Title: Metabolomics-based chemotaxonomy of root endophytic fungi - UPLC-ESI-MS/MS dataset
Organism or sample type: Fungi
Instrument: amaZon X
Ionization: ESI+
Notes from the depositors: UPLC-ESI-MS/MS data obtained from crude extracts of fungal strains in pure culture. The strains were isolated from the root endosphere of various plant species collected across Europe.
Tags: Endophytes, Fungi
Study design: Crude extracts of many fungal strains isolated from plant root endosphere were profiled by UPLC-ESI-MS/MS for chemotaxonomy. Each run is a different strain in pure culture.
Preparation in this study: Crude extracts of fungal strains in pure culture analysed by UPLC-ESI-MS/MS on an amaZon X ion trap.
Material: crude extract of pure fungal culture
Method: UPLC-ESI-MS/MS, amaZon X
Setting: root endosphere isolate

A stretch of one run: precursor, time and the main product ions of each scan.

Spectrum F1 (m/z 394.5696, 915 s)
120.0764 2.05%
133.0943 2.58%
134.0936 100.00%
135.1408 7.93%
187.0904 2.34%
252.1790 2.52%
268.1484 3.93%
282.1592 7.34%
308.1953 2.70%
309.1546 2.28%
311.1753 2.75%
322.2092 28.59%
323.2229 41.16%
324.1827 6.27%
336.2682 5.52%
337.1768 4.68%
338.2131 2.73%
377.2071 2.50%

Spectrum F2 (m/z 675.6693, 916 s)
263.0283 13.84%
330.2098 6.38%
335.1381 18.26%
336.1176 21.61%
337.2214 6.56%
350.1850 7.80%
351.2007 4.97%
382.1767 4.45%
391.2042 9.17%
404.1230 13.15%
408.1282 5.14%
419.1497 55.52%
420.0873 11.72%
449.2371 5.54%
501.1780 4.96%
507.2111 12.30%
540.0056 10.47%
541.2646 100.00%
542.2886 28.61%
549.3019 6.01%
563.2400 20.01%
573.3721 5.91%
614.4868 5.51%
629.2629 11.43%
631.4073 4.34%
632.4596 4.95%
636.4377 9.47%
637.4637 9.61%
638.3725 6.95%
639.3593 6.76%
641.3331 6.68%
648.3669 4.34%
655.3806 4.53%
656.4223 7.41%
657.4350 13.20%
673.3095 6.26%

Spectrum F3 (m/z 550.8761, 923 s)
294.2885 10.33%
295.3536 2.08%
296.3497 4.69%
298.3344 100.00%
299.3085 17.70%
300.2686 3.32%
393.2159 2.02%

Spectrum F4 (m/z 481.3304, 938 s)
155.8967 9.90%
185.9602 6.70%
191.9237 8.74%
208.2403 6.23%
210.0656 7.45%
217.1343 13.35%
226.0837 7.66%
227.0755 7.49%
239.1360 13.07%
272.2773 13.85%
280.3069 6.80%
283.1890 42.87%
285.0530 10.25%
307.1610 9.35%
312.1996 7.75%
325.2202 7.03%
350.1942 6.28%
352.1194 7.03%
355.1293 100.00%
356.0479 22.44%
370.1827 8.86%
391.9594 7.09%
397.1861 7.12%
398.1229 8.51%
408.3292 12.23%
410.2285 6.71%
425.0540 6.37%
435.3650 16.11%
436.2343 15.04%
437.3428 6.70%
462.3591 22.02%
463.1751 7.59%
463.4068 9.59%
464.4571 9.19%
465.2271 16.83%
479.5392 22.81%

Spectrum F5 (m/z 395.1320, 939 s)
133.0890 6.26%
134.0695 100.00%
135.1791 11.21%
145.9282 4.93%
170.0844 8.54%
199.0646 8.94%
228.2066 7.63%
237.1582 11.14%
249.1252 4.98%
251.1112 13.95%
252.1282 7.45%
254.1467 7.15%
256.2170 6.26%
267.1741 8.09%
268.1364 10.33%
269.1165 13.95%
270.0659 6.21%
271.2629 6.06%
282.1791 23.73%
283.2910 14.77%
293.2024 22.57%
295.1852 6.25%
307.1747 6.53%
311.1943 19.58%
312.2068 6.68%
322.1785 15.15%
323.2083 43.43%
324.2507 13.06%
325.2336 6.88%
335.1417 8.44%
348.2031 12.62%
349.1372 11.43%
351.2263 6.98%
375.1238 4.99%
376.1640 5.29%
377.2305 50.73%

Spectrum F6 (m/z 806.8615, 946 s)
266.0474 10.50%
267.0773 4.52%
284.1009 5.08%
384.1348 77.59%
385.1540 16.69%
402.1217 4.14%
545.1948 34.67%
546.2450 9.33%
563.1195 2.01%
645.2330 100.00%
646.2230 28.49%
647.2586 5.26%

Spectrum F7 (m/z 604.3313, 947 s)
178.0590 6.21%
259.2408 5.25%
291.0628 6.73%
313.2784 3.27%
319.3207 8.95%
320.2122 100.00%
321.2190 16.74%
347.1776 7.07%
348.2671 3.45%
375.3380 4.01%
391.1484 3.60%
396.3657 4.84%
433.3435 3.39%
437.1448 4.77%
443.1781 4.42%
447.2040 3.32%
461.2204 6.45%
483.3387 6.45%
489.3957 4.73%
503.2896 5.00%
517.3086 4.63%
535.5060 6.24%
545.1862 4.31%
547.2573 3.28%
557.3318 6.77%
559.4353 3.65%
560.3192 4.33%
567.2440 4.34%
574.1163 4.51%
575.3965 5.32%
584.6046 4.29%
585.4077 15.41%
586.4795 10.30%
587.3055 9.38%
602.2238 3.79%
602.5636 7.70%

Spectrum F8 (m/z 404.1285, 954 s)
283.2362 12.23%
284.2225 2.76%
374.1318 100.00%
375.0972 22.30%

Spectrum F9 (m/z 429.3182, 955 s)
137.1160 5.18%
175.0218 2.75%
215.2080 3.45%
217.1156 2.91%
226.8408 4.38%
232.9931 2.98%
235.2067 3.14%
245.2436 4.33%
246.9904 5.00%
259.8183 3.89%
261.0566 2.70%
285.1796 4.88%
298.1693 4.40%
301.1519 3.81%
309.2333 49.83%
310.2511 21.98%
311.3001 100.00%
324.2603 3.17%
328.2405 2.79%
343.0255 3.40%
353.1613 5.20%
354.2097 2.71%
362.6514 9.16%
362.7968 3.86%
366.1944 3.57%
392.2364 8.38%
393.2094 6.99%
394.1532 3.48%
395.2607 3.17%
409.2095 3.43%
409.4037 3.41%
410.3545 10.12%
411.1871 15.82%
411.3696 4.64%
412.3091 8.00%
413.2290 2.89%

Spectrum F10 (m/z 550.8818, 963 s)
294.2917 14.73%
295.2577 2.90%
296.2517 2.66%
298.3266 100.00%
299.3598 20.06%
300.2640 3.83%
343.1940 2.01%
380.4073 2.81%
393.1338 3.50%
465.1564 2.27%
531.3251 2.58%
532.2059 2.01%
533.1545 3.76%

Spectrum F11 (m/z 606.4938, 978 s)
177.1158 6.97%
180.0669 65.53%
203.2505 6.88%
298.1156 8.17%
316.2326 6.55%
323.2853 18.25%
324.1827 8.50%
326.1036 11.80%
348.3008 9.41%
352.1650 11.78%
403.9897 22.08%
404.1714 13.96%
409.3074 16.32%
437.1169 17.55%
438.1109 7.67%
477.5482 13.00%
478.2100 7.86%
489.1471 7.26%
495.1370 13.01%
495.3247 6.95%
521.3032 13.31%
540.0161 22.28%
543.5533 8.41%
545.2979 8.73%
547.2852 11.29%
551.1662 20.42%
559.3333 7.21%
560.1290 8.38%
561.2644 10.75%
561.6002 7.37%
571.3936 9.48%
587.3333 6.76%
587.9058 9.75%
588.4260 100.00%
589.3778 51.22%
590.4967 6.59%

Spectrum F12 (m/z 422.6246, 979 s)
120.0763 3.66%
134.0915 12.44%
148.0671 10.90%
162.1049 4.65%
296.1735 4.18%
322.2183 9.85%
323.2948 2.76%
336.2248 100.00%
337.2309 32.74%
338.3525 3.38%
350.2564 15.08%
351.2887 6.84%
352.3239 2.07%
364.2552 3.08%
365.2809 2.90%

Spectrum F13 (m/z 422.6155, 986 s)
134.0860 10.80%
148.0803 13.38%
162.1171 5.17%
195.1184 3.45%
296.1042 2.68%
322.2615 9.61%
323.1782 2.11%
336.2367 100.00%
337.2438 27.66%
338.1511 2.78%
350.2739 10.20%
351.2836 5.28%
352.7085 3.50%
365.2700 2.36%
405.1414 2.57%
406.2444 2.98%

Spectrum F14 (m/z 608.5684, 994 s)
270.8967 11.42%
302.7532 14.28%
325.0575 17.18%
327.1264 48.78%
353.1643 11.76%
354.9953 68.95%
359.2720 13.38%
383.3438 11.77%
404.1313 86.08%
405.0599 21.98%
427.1473 22.63%
439.8076 13.31%
465.3791 17.55%
472.0921 21.52%
472.9600 12.44%
529.4254 20.03%
533.1166 12.67%
538.8363 18.80%
539.0848 27.10%
539.5574 12.40%
539.9902 100.00%
540.8188 17.20%
541.0526 43.26%
549.1846 13.29%
550.4067 13.06%
560.9233 15.11%
561.3937 12.60%
562.0317 32.76%
562.9091 12.47%
566.4097 12.43%
571.3655 17.90%
572.3990 13.20%
580.3002 30.98%
589.4368 33.47%
590.3043 14.15%
591.3312 33.81%

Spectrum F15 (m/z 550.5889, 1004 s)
237.2102 4.52%
277.2414 2.68%
287.1509 3.86%
294.2303 26.71%
294.9302 2.67%
295.2081 3.41%
296.2976 3.06%
298.3268 100.00%
299.2616 14.87%
300.3104 9.48%
311.0524 2.37%
327.2300 3.64%
355.3313 5.17%
362.8658 2.31%
368.9597 3.00%
377.2295 6.01%
393.1547 2.34%
417.1161 3.43%
425.1729 8.63%
426.1532 3.63%
463.3423 5.98%
463.7668 2.96%
465.0445 3.16%
489.2262 2.25%
501.3031 2.27%
507.3967 2.74%
514.3823 2.43%
515.2726 2.73%
516.3145 4.06%
517.3267 12.83%
532.2570 3.09%
532.4780 7.03%
532.8452 2.76%
533.2576 5.69%
534.3210 3.71%
548.3357 2.40%

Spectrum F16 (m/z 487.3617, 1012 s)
159.9903 13.49%
162.0531 21.69%
189.0003 12.51%
212.0912 13.90%
216.8345 13.54%
217.2746 14.39%
219.0400 11.25%
226.2406 14.50%
226.7431 10.49%
228.2418 13.34%
254.8347 10.52%
256.2092 21.08%
263.9354 17.30%
272.9496 13.02%
303.2223 19.53%
305.0554 100.00%
306.0479 13.87%
330.0421 16.08%
352.7429 20.84%
361.1141 22.11%
380.0997 44.02%
391.3030 10.83%
398.9283 11.96%
404.1349 13.23%
411.3801 13.48%
420.0703 65.38%
432.2406 14.17%
438.2404 15.47%
443.1476 18.41%
451.0230 12.45%
453.2069 18.55%
468.2906 18.77%
469.2498 16.74%
470.2972 23.17%
471.3236 27.15%
485.3721 36.40%

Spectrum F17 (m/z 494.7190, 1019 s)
177.1091 2.30%
243.1095 2.09%
266.1652 2.01%
268.3047 4.00%
270.3063 100.00%
271.2893 12.94%
283.1357 6.50%
298.3649 15.04%
311.2112 2.64%
312.0907 2.89%
336.2294 2.62%
381.2589 3.78%
382.0914 3.88%
383.1065 2.75%
427.9794 3.75%
449.3551 2.45%
451.2737 4.36%
459.1859 2.51%
461.1772 2.73%
475.3560 8.31%
476.1129 24.21%
477.1230 5.07%
480.8766 2.15%

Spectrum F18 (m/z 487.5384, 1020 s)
142.0220 10.03%
161.1254 12.98%
163.0352 19.14%
175.0218 15.86%
216.9929 11.11%
257.0532 13.77%
264.1816 11.87%
305.0902 100.00%
329.1780 9.91%
346.2442 10.53%
352.7495 11.35%
374.8934 20.69%
380.1049 35.11%
395.4186 10.77%
402.0219 11.35%
404.1404 43.33%
407.7439 25.54%
420.1127 50.44%
420.7258 30.00%
421.1570 14.98%
430.2422 11.60%
433.2720 15.81%
437.3083 12.95%
441.2442 23.36%
442.3129 12.44%
445.1155 13.11%
447.1967 16.09%
447.3315 10.58%
452.1523 10.05%
453.1162 10.37%
456.0539 13.45%
468.2374 25.22%
469.1319 13.76%
469.3129 10.99%
470.2158 54.88%
471.0819 32.20%

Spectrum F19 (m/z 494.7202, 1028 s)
171.0707 2.89%
227.1710 2.80%
242.2809 11.92%
243.1611 3.81%
261.1522 6.01%
268.2945 8.95%
269.3340 2.73%
270.2845 100.00%
271.2689 19.25%
278.1364 3.06%
283.0804 4.62%
294.0463 2.75%
298.2427 11.45%
299.2911 4.23%
310.1545 3.57%
324.8250 3.95%
326.8445 6.28%
327.0819 6.20%
328.0657 2.74%
369.4032 2.73%
381.1956 4.69%
382.0382 3.87%
392.3626 3.36%
417.1760 5.66%
420.1926 3.71%
424.2268 4.36%
427.1670 3.86%
433.3606 2.81%
434.3510 3.73%
458.3324 3.44%
475.2914 13.38%
476.1918 29.76%
477.2048 15.00%
478.2469 3.93%
480.3279 3.75%
481.8973 2.80%

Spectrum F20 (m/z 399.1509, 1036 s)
143.1685 27.91%
146.9686 29.93%
147.1801 30.76%
158.9942 37.30%
175.0530 25.54%
179.0530 30.10%
182.9939 26.59%
197.1550 31.91%
202.0216 25.29%
215.9906 20.09%
217.0019 100.00%
228.1782 39.92%
230.2090 20.43%
253.0966 24.05%
263.0183 27.86%
271.1085 21.53%
273.0928 36.74%
281.1785 28.30%
283.1861 51.17%
311.1676 36.50%
312.7404 19.70%
327.2309 61.52%
328.2106 19.63%
339.1379 19.91%
352.1196 69.38%
364.2423 33.08%
366.1156 28.98%
368.1374 25.93%
379.1748 49.02%
380.0770 45.95%
380.3925 68.12%
382.4550 25.20%
383.2763 48.68%
388.3034 34.47%
389.6786 19.29%
397.2327 44.38%

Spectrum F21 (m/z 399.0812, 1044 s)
145.0116 57.76%
147.0673 38.21%
151.1311 21.77%
159.0461 20.13%
166.0648 52.05%
177.0539 26.61%
185.0532 22.09%
189.1494 20.42%
196.9594 32.96%
212.1378 28.10%
214.0843 25.81%
217.0865 79.05%
240.2221 73.88%
243.0283 21.12%
253.1333 100.00%
256.0530 35.16%
263.1782 34.18%
273.1782 21.06%
281.2029 29.83%
283.1750 28.64%
296.3271 44.17%
313.0707 48.24%
327.1204 55.47%
327.3582 36.89%
328.2278 52.98%
344.2404 21.25%
366.2408 33.28%
367.1469 26.90%
368.2969 23.23%
369.1648 29.47%
380.1115 21.20%
380.3209 30.62%
381.1091 49.85%
382.0911 26.32%
382.3801 64.16%
390.8360 29.10%

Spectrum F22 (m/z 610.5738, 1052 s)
268.9409 16.71%
269.9224 3.29%
270.9721 3.78%
284.9397 5.17%
355.0295 100.00%
356.0041 31.13%
356.9980 14.89%

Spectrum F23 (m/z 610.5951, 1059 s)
268.9602 18.14%
269.9202 5.63%
270.8727 4.33%
283.2187 2.36%
284.9508 6.99%
285.9548 2.60%
355.0027 100.00%
356.0194 27.93%
357.0010 13.79%
371.0145 2.25%
414.9946 2.89%

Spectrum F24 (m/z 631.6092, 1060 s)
213.0281 22.73%
319.1590 38.70%
351.1469 24.35%
353.6788 24.23%
365.0837 19.10%
368.1157 26.64%
375.1068 28.15%
404.1773 71.29%
409.2093 19.03%
448.3492 28.76%
461.0448 18.93%
462.1401 51.03%
463.0323 33.52%
463.6903 47.95%
464.5223 22.97%
465.5492 23.24%
500.1253 19.24%
511.3045 20.00%
518.2358 49.76%
519.1421 24.44%
533.3582 27.03%
540.3352 30.37%
544.9628 29.42%
546.4641 29.76%
562.5751 95.26%
572.7720 92.97%
583.9269 54.93%
584.5018 41.65%
585.5619 19.87%
585.8849 43.07%
586.2309 43.95%
587.4060 100.00%
612.7664 33.94%
613.1552 24.08%
613.4145 32.76%
614.4813 22.99%

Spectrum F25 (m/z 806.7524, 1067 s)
256.8994 2.09%
266.1123 13.60%
284.1236 5.09%
384.1633 85.69%
385.1708 18.49%
386.2059 2.85%
402.2115 3.72%
545.1842 37.13%
546.1426 8.54%
547.1689 2.63%
563.2129 2.51%
623.4337 2.02%
645.2701 100.00%
646.2145 30.54%
647.2619 5.63%
747.4217 2.82%

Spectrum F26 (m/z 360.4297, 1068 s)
130.0802 2.39%
156.0687 4.75%
170.0518 4.81%
175.1460 14.86%
176.1786 2.73%
177.1366 7.89%
186.1057 6.68%
189.1509 3.23%
203.0940 2.36%
205.1176 4.47%
332.1156 23.62%
333.1686 11.08%
342.1625 100.00%
343.1537 27.00%

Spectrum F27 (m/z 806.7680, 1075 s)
256.9274 2.22%
266.0771 16.27%
284.1066 4.10%
384.1429 83.30%
385.1310 18.01%
386.1712 2.91%
402.1541 5.86%
545.2065 33.98%
546.2000 10.69%
645.2469 100.00%
646.2104 33.06%
647.2397 5.57%

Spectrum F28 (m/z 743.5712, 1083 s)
365.0729 7.64%
394.0572 6.61%
395.1185 11.97%
483.2601 7.68%
509.2067 10.83%
511.0382 7.12%
513.2039 6.05%
535.1670 9.77%
537.1635 9.09%
539.2152 35.64%
540.2064 13.16%
541.0990 6.99%
542.1006 6.35%
551.1545 11.66%
555.1542 6.04%
565.1197 5.49%
567.2067 9.69%
568.1663 6.74%
569.1561 61.57%
570.1774 12.40%
581.2062 6.27%
600.4026 10.03%
601.4941 18.40%
602.3578 10.94%
603.4692 23.78%
683.4232 9.31%
684.2808 12.93%
695.3546 10.84%
696.2980 8.85%
713.3144 100.00%
714.2693 34.52%
714.3665 5.77%
715.3069 7.46%
724.5325 7.73%
725.3626 27.91%
726.4136 6.90%

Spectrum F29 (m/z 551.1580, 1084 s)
165.1998 24.10%
237.0285 34.18%
239.2587 58.79%
282.1671 25.10%
294.2146 100.00%
295.2968 28.69%
296.2428 35.69%
296.3628 21.06%
297.3344 35.50%
298.3024 94.78%
309.0704 31.59%
311.3063 24.01%
344.1467 28.69%
376.2420 28.47%
411.3033 21.53%
419.1692 34.62%
446.0531 22.07%
456.9537 28.37%
467.3699 26.22%
477.4594 35.77%
491.2358 20.86%
493.5111 21.45%
509.1147 21.34%
509.9904 25.10%
511.0287 43.85%
514.2104 47.56%
518.9305 29.10%
530.4583 35.40%
533.3065 28.71%
533.5647 20.80%
534.2451 51.66%
537.2115 27.27%
540.8171 25.73%
541.2063 32.20%
541.4521 25.12%
541.6017 23.13%

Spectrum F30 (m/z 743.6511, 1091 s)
321.0214 6.99%
365.1771 11.64%
366.9703 8.34%
394.0581 11.66%
395.0751 9.08%
431.1342 7.21%
483.1610 11.63%
507.1392 6.98%
509.1605 9.79%
513.1868 10.29%
538.2092 7.15%
539.1957 37.50%
540.1658 13.66%
541.1953 11.80%
551.2378 13.92%
565.1693 8.20%
567.1629 24.40%
569.1790 64.40%
570.1727 26.98%
581.0549 7.92%
601.3500 10.58%
603.5389 11.07%
620.2076 8.48%
621.1691 8.88%
683.2017 8.20%
691.4907 7.59%
695.3176 12.38%
713.3262 100.00%
714.3205 53.76%
715.3076 10.87%
719.6703 8.15%
724.6422 9.08%
725.3551 25.88%
726.3360 11.05%
727.3423 9.36%
735.3746 7.06%
